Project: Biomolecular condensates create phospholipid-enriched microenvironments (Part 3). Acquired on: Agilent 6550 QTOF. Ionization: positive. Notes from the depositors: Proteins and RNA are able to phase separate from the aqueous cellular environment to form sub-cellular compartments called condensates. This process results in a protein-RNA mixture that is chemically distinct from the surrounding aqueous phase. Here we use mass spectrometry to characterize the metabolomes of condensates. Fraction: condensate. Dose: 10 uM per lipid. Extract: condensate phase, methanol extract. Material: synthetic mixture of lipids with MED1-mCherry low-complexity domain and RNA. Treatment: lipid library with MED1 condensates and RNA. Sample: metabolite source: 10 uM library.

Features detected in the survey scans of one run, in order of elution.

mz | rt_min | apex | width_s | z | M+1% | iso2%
255.195 | 27.22 | 1.2e4 | 8 | - | - | -
155.071 | 27.23 | 1.2e4 | 10 | - | - | -
229.179 | 27.25 | 1.2e4 | 10 | - | - | -
371.316 | 27.29 | 1.3e4 | 10 | - | - | -
195.137 | 27.35 | 1.3e4 | 12 | - | - | -
347.012 | 27.40 | 1.2e4 | 13 | - | - | -
197.153 | 27.43 | 1.5e4 | 180 | - | - | -
171.101 | 27.47 | 1.2e4 | 12 | - | - | -
227.167 | 27.52 | 1.5e4 | 112 | - | - | -
229.180 | 27.52 | 1.3e4 | 8 | - | - | -
255.194 | 27.63 | 1.2e4 | 12 | - | - | -
237.105 | 27.71 | 1.2e4 | 17 | - | - | -
159.101 | 27.90 | 1.5e4 | 55 | - | - | -
269.210 | 27.90 | 1.2e4 | 19 | - | - | -
215.128 | 27.95 | 1.2e4 | 6 | - | - | -
163.039 | 28.00 | 1.3e4 | 36 | - | - | -
358.222 | 28.09 | 1.4e4 | 31 | - | - | -
313.144 | 28.16 | 1.2e4 | 22 | - | - | -
185.117 | 28.19 | 1.3e4 | 6 | - | - | -
171.102 | 28.21 | 1.3e4 | 22 | - | - | -
195.137 | 28.26 | 1.2e4 | 11 | - | - | -
358.222 | 28.36 | 1.3e4 | 5 | - | - | -
227.166 | 28.41 | 1.3e4 | 9 | - | - | -
199.132 | 28.49 | 1.2e4 | 4 | - | - | -
163.039 | 28.51 | 1.2e4 | 17 | - | - | -
241.179 | 28.62 | 1.2e4 | 5 | - | - | -
209.153 | 28.64 | 1.4e4 | 29 | - | - | -
241.179 | 28.79 | 1.3e4 | 8 | - | - | -
